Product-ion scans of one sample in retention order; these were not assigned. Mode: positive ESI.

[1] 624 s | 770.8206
158.9724,16 200.9427,18 226.9508,76 227.0239,20 265.9631,19 294.7957,16 294.9398,14 353.1016,19 362.9261,62 363.9261,16 364.9267,16 380.9135,14 414.2637,14 419.3262,18 430.9132,100 431.9204,21 432.8993,15 453.1852,24 498.8944,63 498.9443,19 499.8984,22 500.8999,15 512.3246,16 565.8777,15 566.8824,64 567.9152,14 601.4970,16 624.2484,16 632.4798,19 633.4261,14 633.5163,15 634.8739,28 702.8428,14 705.4109,15 709.5187,16 768.5621,14.

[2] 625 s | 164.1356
93.0559,7 96.8665,5 105.0474,6 107.0765,6 119.0712,9 120.0797,21 121.0883,8 128.1482,4 134.0951,77 135.1028,100 136.1040,18 137.1153,6 145.0740,6 146.0560,2 146.0921,5 148.1119,23 149.1175,29 150.1184,7 162.1292,5.

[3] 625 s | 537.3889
129.9886,23 158.9611,15 160.8208,21 179.0605,22 200.9530,100 226.9454,40 237.1129,19 254.2452,19 265.9617,43 280.2321,11 281.9204,7 288.1936,9 288.2984,8 298.9137,9 330.2524,13 365.2421,15 367.8941,24 467.2352,27 469.3153,19 492.2408,18 493.3320,17 516.3459,23 534.4554,19 535.1964,14 535.3228,15.

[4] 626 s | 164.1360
91.0568,4 106.0657,3 108.0838,6 117.0559,4 120.0818,13 121.0876,10 122.0958,7 131.0732,5 132.0708,4 133.0744,5 134.0952,76 135.0330,4 135.1037,100 136.1112,6 136.1709,3 137.0525,2 140.8245,3 146.0802,5 146.0970,9 147.0959,9 148.1115,13 149.0732,5 149.1187,9 150.1174,4 151.1286,6.

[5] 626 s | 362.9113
90.9772,15 122.9770,16 149.1145,16 158.9625,100 226.9510,12 227.0209,15 229.0043,13 230.0656,8 231.0508,11 232.0562,8 240.0536,12 242.0558,12 244.8175,7 274.2181,10 323.1089,13 361.2351,10.

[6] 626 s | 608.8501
129.9874,19 158.9612,18 175.9478,15 200.9520,100 226.9455,41 230.9267,13 243.9402,12 268.9426,35 283.2688,12 294.9345,13 334.9528,15 336.9256,57 337.9247,24 338.9310,17 362.3081,13 362.9370,17 366.8986,17 401.9209,13 404.9121,59 424.9116,16 430.9073,13 446.8819,17 446.9282,13 448.3430,12 472.9094,14 475.3535,14 485.3550,16 486.3640,14 515.8993,18 540.8422,20 543.1774,14 549.4058,13 605.5060,15 606.2850,20 606.4371,12 606.4761,15.

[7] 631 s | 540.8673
119.0821,4 129.9863,10 130.9888,13 132.9780,14 159.9714,11 162.9325,16 197.9751,10 199.2197,6 200.9525,100 201.9715,13 202.9931,10 226.9496,40 227.9513,12 250.0579,6 265.9657,17 266.9684,13 268.9605,12 270.3102,15 270.9879,14 336.9224,10 362.9181,12 386.1829,16 538.2394,10 538.3317,7 538.5396,6 538.5903,19.

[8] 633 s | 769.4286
158.9580,13 184.0772,5 200.9506,6 226.9485,100 227.9523,10 246.0013,9 285.9301,5 287.0787,6 294.9363,17 350.1855,5 353.0889,6 362.9265,62 364.9175,6 394.8810,5 430.9183,29 431.9094,6 472.8902,10 473.9164,5 498.9061,8 500.9714,6 513.3591,5 540.9002,6 566.8931,5 569.8591,5 608.8972,6 633.3985,5 634.8942,6 649.4973,6 671.4821,27 671.5229,6 672.5021,9 676.8535,6 704.4541,7 738.4250,6 767.5863,6 767.8124,5.

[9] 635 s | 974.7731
118.0890,18 184.0771,15 226.9482,100 229.1267,15 242.9227,16 265.9707,14 280.9944,13 294.9351,17 296.9338,15 352.9017,13 362.9273,39 413.1284,16 430.9123,63 498.8937,14 500.9043,16 502.8749,23 537.3510,16 554.4341,14 566.8769,34 566.8940,46 567.8890,21 584.4265,16 595.8505,14 597.4158,19 603.4042,15 634.8725,25 634.9819,16 635.8848,14 648.8478,15 666.8406,14 676.8686,14 699.5211,14 701.5596,17 702.8584,22 703.8598,14 911.5225,15.

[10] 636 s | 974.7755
158.9606,30 226.9470,65 362.3105,14 362.9201,40 362.9623,19 365.3359,14 366.2304,14 391.3101,17 394.2327,18 394.3117,20 411.1853,13 430.9065,100 431.9182,33 432.9017,14 436.1334,13 461.3629,13 498.9052,57 507.5543,17 509.3853,13 545.4411,18 553.3994,15 553.4368,15 557.8747,13 566.8764,62 601.4731,14 605.5135,13 634.8730,48 636.9052,13 702.4144,14 702.8520,42 707.0530,13 723.5209,15 770.8417,19 838.8359,13 840.5869,14 907.4299,14.

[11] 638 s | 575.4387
107.9656,31 128.9512,24 150.1268,22 189.0875,25 191.0980,25 195.0782,24 206.1123,56 208.8959,23 226.9545,27 243.9398,25 267.1191,26 319.1068,26 319.2507,26 362.2997,25 375.2204,23 378.3340,27 386.2290,24 401.2306,27 431.3495,49 444.3727,25 446.3690,39 457.3486,27 473.3585,24 485.3496,31 485.4240,31 499.3718,54 501.3929,30 515.4017,39 523.4419,28 529.4241,23 544.4338,23 555.4576,36 557.4539,27 572.4665,25 572.5712,24 573.4503,100.

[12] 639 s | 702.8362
90.9786,5 158.9629,11 173.0789,6 200.9447,5 226.0675,6 226.9503,100 227.9539,5 228.9548,7 248.9349,5 263.1362,7 293.8591,4 294.9384,20 310.1683,5 362.8563,5 362.9273,33 363.9223,5 367.1146,6 430.9126,12 431.9086,5 451.1523,5 498.9141,13 515.4854,5 519.8640,5 525.4375,5 527.8856,5 555.2878,6 569.4366,6 572.8182,5 613.5001,5 615.5057,5 635.0327,5 635.3637,5 645.3732,5 671.3806,5 699.5123,6 700.5284,6.

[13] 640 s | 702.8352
158.9636,25 184.0635,4 189.1390,4 225.9655,5 226.8279,4 226.9488,100 227.9484,8 228.9580,4 252.1129,4 259.1736,4 263.0874,4 292.8497,4 294.9363,38 295.9366,5 319.1913,4 333.2233,4 335.1479,4 336.9318,4 350.2224,4 354.8934,4 361.1670,6 362.9254,36 363.9199,4 375.9368,5 395.8818,5 410.8419,4 430.8168,4 430.9124,12 443.8935,5 445.3706,4 502.8792,5 566.8713,5 569.4976,4 571.4227,4 659.4246,4 699.4998,4.

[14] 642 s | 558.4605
123.0405,28 125.0420,33 132.9890,26 146.9540,31 150.1290,56 158.9711,45 176.0738,25 200.9494,71 216.9258,31 217.9429,24 218.9164,34 220.9292,33 226.9500,100 284.9079,41 298.9263,23 319.2201,36 354.0881,32 362.9206,41 382.2921,29 419.9768,40 429.3190,25 429.3685,24 434.9371,20 444.3414,28 446.9601,22 451.2620,26 471.4069,25 507.3525,26 520.5628,20 540.4656,26 555.3865,33 555.4376,27 555.4467,26 556.4330,25 556.5733,24 556.8895,27.

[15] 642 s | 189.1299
106.9031,14 134.0956,100 135.1019,16 145.0854,14 148.1105,15 149.0847,15 149.1182,41 150.1242,22 158.0961,17 161.1131,14 172.0749,13 173.1050,10 174.1329,14 187.1246,9.

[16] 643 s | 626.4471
174.9595,5 200.9484,11 202.9878,5 216.9242,17 218.0998,4 226.9502,9 227.9547,5 242.9314,5 243.1361,5 284.9027,5 294.9327,5 309.1158,4 310.9309,5 326.2255,4 329.0750,5 341.3760,7 449.0054,4 489.4022,5 526.2113,4 527.3487,6 553.9782,4 556.4354,4 558.4838,100 558.5547,4 558.6582,5 558.8962,5 559.1993,5 559.4962,53 560.4944,12 561.5038,6 562.6967,4 567.4275,4 601.0439,5 623.3765,6 624.3685,5 624.5177,4.

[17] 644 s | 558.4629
135.0014,84 158.9680,78 216.9259,89 216.9706,78 217.9390,68 218.9179,65 226.9496,68 226.9891,70 228.9543,46 257.2479,59 287.9116,77 289.9074,65 312.8723,69 320.2337,100 324.9628,49 340.8739,49 401.4012,82 404.3252,82 415.3239,65 445.3291,68 465.3212,91 467.9092,81 501.4573,55 540.4526,58 546.6926,54 549.6561,51 552.5247,46 555.3726,43 555.4304,50 555.5743,74 556.3908,57.

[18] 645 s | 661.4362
136.1043,27 148.0140,25 150.0890,23 157.0633,23 158.9637,33 220.1334,25 225.0796,66 226.9508,100 250.0247,32 265.9694,30 267.9708,26 270.9764,26 294.9442,26 295.9499,26 354.9008,30 361.0951,30 362.9240,29 388.9591,28 392.3261,29 403.2894,24 420.9153,24 434.8831,26 445.2493,31 473.3623,28 488.8859,28 494.5601,25 527.8674,33 549.3221,26 551.3605,24 559.4707,27 591.5097,24 601.4510,26 601.4702,31 652.3977,24 658.4926,51 659.5093,42.

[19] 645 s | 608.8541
129.9893,14 132.9879,10 158.9681,15 197.9729,13 200.9528,100 201.9606,10 226.9557,11 239.0960,10 261.2212,11 265.9682,19 270.9338,17 294.2064,10 294.9374,11 322.1490,21 336.9272,20 339.0794,10 341.0503,12 362.9291,15 369.2679,12 374.9420,14 375.9561,10 378.9178,13 393.0873,10 405.9155,13 434.8831,10 450.3451,14 475.3734,10 541.4841,10 543.4726,12 559.4934,10 565.4358,10 567.3967,11 568.4733,10 575.4795,10 606.5284,10 607.2834,10.

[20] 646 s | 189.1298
106.9022,8 118.0579,13 121.0904,13 122.0944,10 134.0979,100 135.1056,22 136.0093,9 145.0726,12 145.0990,7 148.1135,7 149.1199,38 150.1217,20 158.1003,13 159.0927,10 160.1093,10 160.1437,17 161.1072,12 171.0887,10 173.1179,7 174.1258,15 175.1368,12 176.1338,12.

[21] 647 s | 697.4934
158.9637,48 159.9743,36 191.0693,34 195.1068,64 200.9523,100 216.9252,52 218.9324,34 226.9533,61 242.9253,40 243.9500,44 293.1821,55 310.9345,47 336.9250,61 354.8945,45 358.9527,46 368.1889,38 379.9282,40 381.3027,39 385.9178,37 404.9082,50 417.9099,58 420.8770,38 430.9124,34 488.8654,42 540.9080,37 558.4872,40 560.4756,42 593.3939,38 628.4805,46 631.5115,46 631.5503,36 651.3536,35 683.5010,37 694.4691,58 695.4241,64 695.5834,36.

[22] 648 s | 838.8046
90.9812,11 158.9598,26 197.9687,6 226.9514,64 227.9534,7 265.9570,8 294.9390,11 302.1184,8 309.1674,7 362.9230,56 363.9322,6 364.9305,6 370.3524,6 404.8949,6 404.9270,7 430.9124,100 431.9207,8 432.9111,13 440.1544,7 466.8090,6 490.8681,8 498.9019,14 499.3571,7 557.8480,6 566.8787,8 569.8892,7 619.4435,6 633.3802,6 636.3658,8 703.5137,6 703.8304,8 728.8429,8 742.4887,7 770.8539,6 803.8238,7 836.4743,6.

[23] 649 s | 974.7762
158.9619,22 174.9406,17 226.9505,61 227.9541,15 235.1738,17 294.9456,18 352.0510,15 362.9258,67 395.0481,13 397.0245,16 430.9118,100 431.9176,18 433.3211,20 498.9005,96 500.9460,13 504.2164,12 530.8677,14 566.8941,64 567.8943,35 579.3717,13 592.1468,14 602.4973,14 604.5164,14 634.8790,12 635.8831,21 702.8599,43 703.8741,12 736.8326,17 767.5774,15 768.5922,14 770.8555,14 838.4612,13 842.5867,15 850.8214,14 866.8777,16 881.6298,16.

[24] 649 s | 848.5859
132.9664,21 158.9551,27 218.9229,20 226.9508,100 227.9571,22 242.9230,19 267.9625,20 336.9258,30 341.1729,24 362.9160,25 370.9692,24 374.9934,22 378.9192,18 379.9077,20 420.8716,26 430.9091,25 437.2158,20 461.3555,30 511.9141,25 512.9323,22 514.9038,47 596.8780,26 606.9361,19 708.4591,25 715.4035,18 719.8605,35 731.3811,18 759.8556,25 763.5191,26 773.4995,19 778.5112,18 779.5110,19 783.0322,19 789.3155,20 792.5695,20 846.7454,21.

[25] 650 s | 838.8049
129.9839,6 158.9620,13 173.0715,9 226.9517,45 227.9555,6 228.9498,7 259.0913,6 294.9407,22 296.9383,12 336.9269,7 362.9260,49 363.9255,13 389.1960,7 416.2058,8 427.2280,6 430.9142,100 431.9095,13 431.9510,6 432.9070,6 462.3222,8 485.3720,7 498.8973,15 499.8465,6 566.8928,15 568.8920,6 634.8537,8 667.8866,7 694.7209,6 702.8615,11 703.5244,6 707.0179,6 741.5239,6 772.5867,6 774.8397,7 821.5932,7 835.5078,7.

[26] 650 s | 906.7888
158.9652,49 226.9527,75 255.9742,17 270.9714,17 280.1320,17 294.9312,50 295.9397,24 336.9368,17 362.9232,100 365.1772,19 393.2308,16 393.3018,22 394.2457,17 401.9211,19 430.9133,95 430.9630,18 431.9201,32 474.3599,15 485.9115,17 494.5548,19 498.9007,58 499.8860,24 566.9036,45 567.8990,40 629.4746,18 633.7811,24 634.8708,54 702.8757,27 703.5085,16 704.3217,22 704.4274,16 733.8268,16 770.8562,24 840.5258,17 891.5141,17 903.0912,18.

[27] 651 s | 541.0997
129.9930,13 130.0724,5 132.9825,9 135.0036,24 158.9608,12 200.9484,100 201.1738,7 201.9537,13 208.9566,12 222.9549,10 226.9513,14 263.2402,13 264.9284,17 266.0439,5 268.9468,8 270.9255,8 282.2779,5 295.1508,11 312.1385,8 375.9229,6 404.9190,10 471.3824,9 473.3418,11 479.2705,7 488.4725,6 522.5187,11 538.2944,6.

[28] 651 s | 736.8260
139.0117,16 158.9660,35 179.0045,14 203.1234,14 226.9507,100 320.1533,10 321.2260,10 327.0448,16 362.9284,24 394.8821,16 404.9110,11 430.9186,33 464.1212,18 464.8804,13 465.2109,12 466.5339,13 471.3737,16 494.5881,11 495.5798,10 498.8910,29 515.9793,11 534.0226,13 566.8791,25 597.5590,19 601.4788,11 603.4664,19 617.4937,11 624.8644,11 635.8871,14 667.4495,16 670.9761,13 671.6464,11 692.8390,12 717.4598,11 734.4577,13 734.5308,13.

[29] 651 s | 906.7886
158.9612,29 216.9168,9 226.9520,19 227.9606,13 263.1244,15 265.9646,11 294.9429,9 296.9868,9 306.2460,11 362.9269,65 402.9518,9 417.3360,10 424.0590,8 430.9128,100 431.9114,19 432.9191,13 456.1390,10 465.2074,8 469.9239,9 498.1847,9 498.9011,43 546.8109,13 566.8964,63 568.9261,11 569.8972,9 634.8763,9 636.9023,9 646.4708,10 702.4544,10 702.8737,14 739.8136,15 761.3609,10 770.8792,13 869.4888,9 903.4816,9 904.4950,12.

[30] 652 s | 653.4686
115.1112,34 129.9864,26 149.9566,33 158.9629,43 175.9585,34 178.9436,42 200.9512,65 221.1226,34 226.9505,100 227.9536,54 231.0751,27 242.9281,28 243.9451,50 258.2212,36 268.9445,31 271.0243,33 281.0059,39 309.9313,32 321.0019,29 336.9174,29 362.9215,53 369.0138,33 379.8952,30 404.9035,25 434.9184,24 447.9051,29 448.9460,24 449.0009,24 515.3249,31 522.3876,36 535.4180,31 584.4824,25 586.4702,25 609.4207,27 611.5056,27 617.5739,25.

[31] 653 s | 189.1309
118.0636,13 119.0691,15 120.0789,13 122.9704,22 131.0709,13 132.0822,20 134.0945,100 135.1011,32 149.1177,48 150.1150,12 150.1321,11 151.1506,8 173.1057,17 174.1251,35 175.0856,20 175.1251,11 185.1162,12.

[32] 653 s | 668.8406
151.1311,10 158.9645,22 195.0925,10 200.9527,14 226.9495,100 227.9514,9 231.0235,13 261.9215,9 265.9598,8 286.9518,8 294.9358,8 315.0782,9 326.8940,8 336.9262,10 354.9214,8 362.9249,24 396.9068,8 430.9137,19 437.1914,10 462.8920,9 465.8985,8 497.5982,11 498.8989,12 507.1305,8 515.8985,9 533.3290,10 566.8947,10 567.8773,9 570.8643,8 583.4702,10 599.4854,13 600.4335,8 601.4872,15 602.3320,9 635.8606,10 638.8723,9.

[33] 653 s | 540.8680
129.9842,18 132.9872,10 150.1247,19 158.9615,23 175.9557,17 180.0660,12 187.1445,21 197.9761,29 200.9519,100 203.0641,16 212.1246,8 226.9472,28 230.9328,12 239.9654,18 243.9371,15 265.9606,16 289.1033,19 295.1477,22 312.9059,14 314.2733,15 375.0286,12 395.0012,12 397.2788,11 405.0877,8 507.2918,16 525.3846,18.

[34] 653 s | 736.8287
130.0159,11 158.9604,45 200.9470,14 226.9520,100 228.9561,14 243.9464,13 259.9091,15 294.9380,27 320.1430,18 321.2228,15 339.0556,12 355.1239,13 362.9293,14 395.9115,14 430.9164,34 430.9677,12 494.5884,11 498.9098,15 532.3872,13 532.8649,12 537.8934,12 566.8817,13 576.2453,17 601.1896,12 604.5710,15 631.3942,13 634.8745,23 635.5416,15 635.8727,16 674.5541,15 694.5118,12 704.8508,16 708.4429,13 721.3948,12 733.5403,18 733.7036,17.

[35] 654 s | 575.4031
125.1225,43 151.0918,32 158.9668,34 174.9538,40 175.9477,25 205.1138,32 221.1489,30 226.9482,60 237.1833,30 243.9525,35 264.1452,28 270.9617,37 294.9296,34 306.1934,30 334.1917,40 351.1705,38 362.9348,36 375.9307,25 389.3297,35 403.3229,25 423.1778,28 438.2028,29 463.3022,100 463.3585,37 464.2993,54 465.3071,28 469.3798,33 474.4467,26 475.3662,27 480.0073,28 529.4382,53 531.2440,27 557.4253,26 557.4638,27 572.4550,36 573.4367,32.

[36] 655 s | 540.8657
130.9683,16 135.0768,10 158.9664,25 159.9688,14 160.9672,12 172.1224,15 200.9502,100 200.9933,15 201.8632,12 201.9548,27 216.9223,12 226.9484,18 227.9542,10 239.9591,13 255.2266,14 265.9678,22 268.9412,11 270.9782,14 271.0567,9 276.9336,10 294.9287,16 336.9243,11 337.9240,9 338.9235,12 374.9705,14 378.9194,12 404.9117,13 430.9095,9 438.1820,9 446.9026,10 469.9664,11 496.2846,13 497.2960,14 520.3920,9 538.4285,12 539.2693,14.

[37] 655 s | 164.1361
55.9404,9 94.0650,5 106.0640,8 106.0804,8 107.0739,10 117.0693,6 119.0739,6 120.0786,17 120.1579,3 121.0866,8 131.0714,7 133.0878,15 134.0959,63 135.1039,100 136.1123,30 146.0957,7 148.1122,30 149.1192,27 150.1204,7 151.1268,7.

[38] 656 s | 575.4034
104.0304,22 158.9654,27 169.0457,32 191.0339,28 205.0435,32 207.0632,32 207.1005,27 216.0800,28 226.9493,52 236.9791,26 242.9227,27 246.1468,21 265.9608,27 310.9282,27 317.2167,36 351.1697,65 354.8928,32 362.9121,20 366.9039,27 374.1903,24 383.2257,30 387.3196,29 391.3250,31 434.8949,28 463.3022,100 464.3079,21 475.4205,20 487.3891,19 488.3694,19 502.4018,21 502.8703,43 540.3123,32 572.9034,21 573.3418,31 573.4348,41 573.5801,26.

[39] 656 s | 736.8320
92.9738,23 158.9660,25 200.9604,21 226.9481,94 227.9523,24 242.9289,19 243.9350,18 294.9449,33 324.1520,18 328.9026,20 362.9240,100 363.1548,27 364.0580,27 366.2142,28 379.9213,22 394.8841,20 398.8448,19 418.9123,29 422.8768,22 426.2682,27 430.9043,54 431.9243,20 465.2390,18 468.5330,21 494.5486,21 496.5796,24 498.9053,25 558.8572,21 567.8890,19 571.8560,22 592.8087,21 598.8373,24 634.8849,30 692.8425,20 693.0468,21 694.8293,18.

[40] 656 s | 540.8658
107.9684,17 124.9384,12 129.9853,22 132.9625,6 133.9810,11 135.0021,16 158.9642,21 174.9520,13 197.9781,19 200.9521,100 201.1353,5 201.9632,12 226.9497,35 243.9380,11 265.1047,19 265.9652,18 268.9519,12 270.2852,12 273.0702,15 298.9115,20 310.9228,13 311.2827,9 339.1816,12 391.1950,15 482.4150,9 497.2805,7 497.3737,9 513.6789,9 538.4126,12 538.5835,11 539.2719,12 540.8629,13.

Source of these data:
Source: Acropora yongei
MS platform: maXis
Sample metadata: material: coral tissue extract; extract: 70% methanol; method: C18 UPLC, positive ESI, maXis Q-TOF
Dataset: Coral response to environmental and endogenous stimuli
